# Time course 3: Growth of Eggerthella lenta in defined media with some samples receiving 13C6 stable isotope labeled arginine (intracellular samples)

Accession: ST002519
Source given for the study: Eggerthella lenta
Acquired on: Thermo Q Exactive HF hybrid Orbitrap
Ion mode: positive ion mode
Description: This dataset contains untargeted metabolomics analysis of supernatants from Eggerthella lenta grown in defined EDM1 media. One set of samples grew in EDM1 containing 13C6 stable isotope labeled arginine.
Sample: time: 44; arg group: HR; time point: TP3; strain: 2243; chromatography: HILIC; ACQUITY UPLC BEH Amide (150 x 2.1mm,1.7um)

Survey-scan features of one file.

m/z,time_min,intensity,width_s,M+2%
193.1341,1.77,7.2e4,8,-
97.0762,1.77,6.5e4,16,-
64.0750,1.77,5.7e4,2,-
178.1594,1.77,5.6e4,14,-
356.0441,1.77,4.4e4,4,-
214.1232,1.78,1.0e5,6,-
214.0507,1.78,8.0e4,14,-
99.0917,1.78,6.1e4,18,-
217.0978,1.78,5.8e4,8,-
170.9613,1.78,4.6e4,3,-
248.1287,1.79,4.5e4,3,-
140.9667,1.80,9.8e4,6,-
218.0912,1.80,6.5e4,5,-
384.2231,1.80,4.6e4,5,-
144.9918,1.81,5.6e4,9,-
159.1129,1.81,2.4e5,14,-
320.8841,1.81,5.5e4,5,-
84.9458,1.81,4.4e4,9,-
344.2282,1.82,7.3e5,4,-
73.0761,1.82,1.4e5,32,-
197.1675,1.82,1.1e5,23,-
298.1341,1.82,1.0e5,5,-
221.0112,1.82,7.5e4,4,-
177.9801,1.82,6.6e4,19,-
246.0061,1.82,6.4e4,3,-
390.7975,1.82,5.9e4,13,-
299.3061,1.82,5.4e4,5,-
214.1498,1.84,2.7e5,4,-
250.9853,1.84,1.1e5,4,-
437.8150,1.84,4.9e4,6,-
158.0813,1.84,4.8e4,4,-
183.9849,1.85,1.6e5,8,-
215.1052,1.85,1.2e5,11,-
167.0897,1.85,1.0e5,37,-
198.1958,1.85,8.5e4,7,-
350.9097,1.85,7.8e4,5,-
194.1180,1.85,7.2e4,14,-
217.0976,1.85,7.2e4,2,-
75.0626,1.85,6.9e4,5,-
196.2230,1.85,4.8e4,4,-
260.1685,1.85,4.8e4,4,-
92.0892,1.86,2.7e5,7,-
73.0761,1.86,1.4e5,5,-
187.9811,1.86,6.5e4,13,-
200.2370,1.87,8.6e4,6,-
159.0267,1.87,5.8e4,17,-
258.2794,1.88,1.2e5,3,-
119.9754,1.88,5.5e4,10,-
388.2543,1.89,3.8e5,6,-
125.0711,1.89,2.3e5,46,-
140.9668,1.89,8.5e4,7,-
183.1496,1.89,7.5e4,55,-
105.0700,1.89,6.2e4,14,-
271.0491,1.89,5.8e4,7,-
157.1701,1.89,5.7e4,13,-
137.9986,1.89,4.4e4,12,-
107.0729,1.89,1.4e5,4,-
214.0602,1.89,1.1e5,5,-
273.2535,1.89,6.6e4,13,-
299.3060,1.89,6.2e4,11,-
114.9352,1.89,5.4e4,28,-
181.0150,1.89,4.4e4,12,-
111.9684,1.91,2.7e5,25,-
213.2129,1.91,1.5e5,3,-
122.4761,1.91,1.3e5,4,-
121.0885,1.91,8.4e4,4,-
136.0217,1.91,6.4e4,22,-
106.0651,1.91,5.8e4,4,-
128.9630,1.91,5.6e4,3,-
214.1467,1.92,3.5e5,12,-
198.1769,1.92,2.9e5,18,-
329.3166,1.92,2.6e5,15,-
432.2807,1.92,2.6e5,6,-
158.1654,1.92,2.4e5,50,-
214.0353,1.92,2.3e5,12,-
142.0039,1.92,1.8e5,14,-
96.9610,1.92,1.6e5,4,-
214.9720,1.92,1.5e5,4,-
196.1560,1.92,1.1e5,19,-
197.1675,1.92,1.1e5,14,-
183.0314,1.92,8.5e4,7,-
313.1435,1.92,7.1e4,4,-
182.9674,1.92,6.3e4,10,-
200.0746,1.92,5.8e4,11,-
441.0231,1.92,5.7e4,9,-
141.9897,1.92,1.0e5,16,-
198.1959,1.92,9.3e4,7,-
94.0652,1.92,5.7e4,14,-
74.1082,1.92,4.9e4,25,-
228.2321,1.92,4.8e4,5,-
141.9530,1.94,4.0e5,11,-
198.1769,1.94,3.2e5,8,-
196.1591,1.94,2.4e5,74,-
341.0984,1.94,1.4e5,8,-
99.0138,1.94,1.4e5,4,-
208.1542,1.94,8.1e4,12,-
357.8239,1.94,5.5e4,11,-
355.8766,1.94,4.7e4,5,-
230.2479,1.95,4.3e5,3,-
144.9756,1.95,1.4e5,16,-
74.0940,1.95,1.1e5,10,-
180.1017,1.95,1.0e5,4,-
99.9692,1.95,7.7e4,5,-
125.0904,1.95,6.3e4,13,-
220.1702,1.95,5.9e4,8,-
196.1615,1.96,2.7e5,21,-
214.0292,1.97,2.4e5,9,-
196.1788,1.97,2.0e5,34,-
183.0295,1.97,8.1e4,5,-
115.0948,1.97,4.9e4,29,-
159.0267,1.98,5.9e4,41,-
227.1754,1.99,1.7e5,10,-
183.0007,1.99,7.0e4,5,-
178.1594,1.99,6.2e4,26,-
217.0979,1.99,5.7e4,7,-
476.3074,2.00,2.0e5,5,-
96.9610,2.00,1.6e5,25,-
520.3332,2.00,9.2e4,8,-
209.9459,2.00,7.0e4,29,-
516.3019,2.00,5.9e4,4,-
314.0144,2.00,5.6e4,10,-
214.2043,2.00,5.6e4,6,-
161.9735,2.00,4.6e4,7,-
438.3794,2.00,4.4e4,7,-
140.9668,2.01,8.6e4,21,-
330.3006,2.01,8.1e4,4,-
214.0520,2.01,7.0e4,5,-
130.0501,2.01,6.5e4,22,-
90.5070,2.01,6.4e4,15,-
129.1023,2.01,5.8e4,27,-
234.1152,2.01,5.4e4,4,-
214.0690,2.02,3.5e5,3,-
214.0323,2.02,3.1e5,16,-
182.9984,2.02,9.2e4,40,-
196.1517,2.02,7.8e4,10,-
141.9912,2.02,7.1e4,6,-
196.1189,2.02,6.8e4,15,-
232.1368,2.03,5.3e5,11,-
214.1500,2.03,2.3e5,13,-
196.1845,2.03,8.0e4,12,-
78.0422,2.03,5.1e4,15,-
169.1701,2.03,4.9e4,20,-
127.1231,2.03,4.9e4,11,-
214.1157,2.04,1.7e5,4,-
99.0137,2.04,8.6e4,5,-
74.0990,2.04,8.1e4,22,-
98.0137,2.04,4.6e4,13,-
241.0025,2.07,1.4e5,7,-
141.9272,2.08,7.5e4,15,-
182.9393,2.08,7.1e4,12,-
130.9666,2.09,4.1e5,8,-
214.1088,2.09,3.9e5,6,-
176.9596,2.09,3.4e5,7,-
305.2883,2.09,3.2e5,15,-
214.1437,2.09,1.7e5,7,-
316.9028,2.09,1.7e5,5,-
203.9708,2.09,1.4e5,7,-
404.8165,2.09,1.3e5,9,-
297.9173,2.09,1.2e5,8,-
215.1048,2.09,9.5e4,5,-
363.7898,2.09,9.4e4,8,-
153.9826,2.09,8.7e4,10,-
275.8765,2.09,7.9e4,5,-
198.9788,2.09,7.5e4,7,-
160.9493,2.09,6.9e4,6,-
156.9536,2.09,6.7e4,6,-
141.9996,2.09,5.3e4,65,-
157.9521,2.09,5.2e4,5,-
127.0867,2.09,4.7e4,6,-
197.9800,2.10,2.4e5,7,-
258.8859,2.10,1.9e5,8,-
276.8970,2.10,1.7e5,9,-
99.9690,2.10,6.9e4,6,-
214.1259,2.10,6.7e4,4,-
432.2382,2.10,5.2e4,5,-
158.0191,2.11,5.0e4,5,-
302.2692,2.12,3.8e5,4,-
197.1678,2.12,1.0e5,12,-
196.2192,2.12,7.1e4,3,-
130.1592,2.13,6.4e5,10,-
145.0973,2.13,3.1e5,7,-
148.0970,2.13,7.7e4,6,-
564.3592,2.13,7.3e4,6,-
214.1473,2.14,3.2e5,12,-
134.0812,2.14,1.3e5,5,-
214.1190,2.14,1.3e5,12,-
106.0863,2.14,8.8e4,6,-
214.0533,2.14,5.0e4,5,-
234.1152,2.15,5.3e4,9,-
144.9766,2.16,8.9e4,3,-
274.2742,2.17,2.2e5,10,-
214.0702,2.18,3.2e5,5,-
214.1123,2.18,2.3e5,5,-
214.0355,2.18,1.9e5,11,-
286.2124,2.18,1.8e5,11,-
196.1510,2.18,7.9e4,20,-
341.2433,2.18,6.1e4,4,-
374.3629,2.19,5.0e4,5,-
217.0980,2.20,6.0e4,36,-
366.7982,2.20,5.2e4,15,-
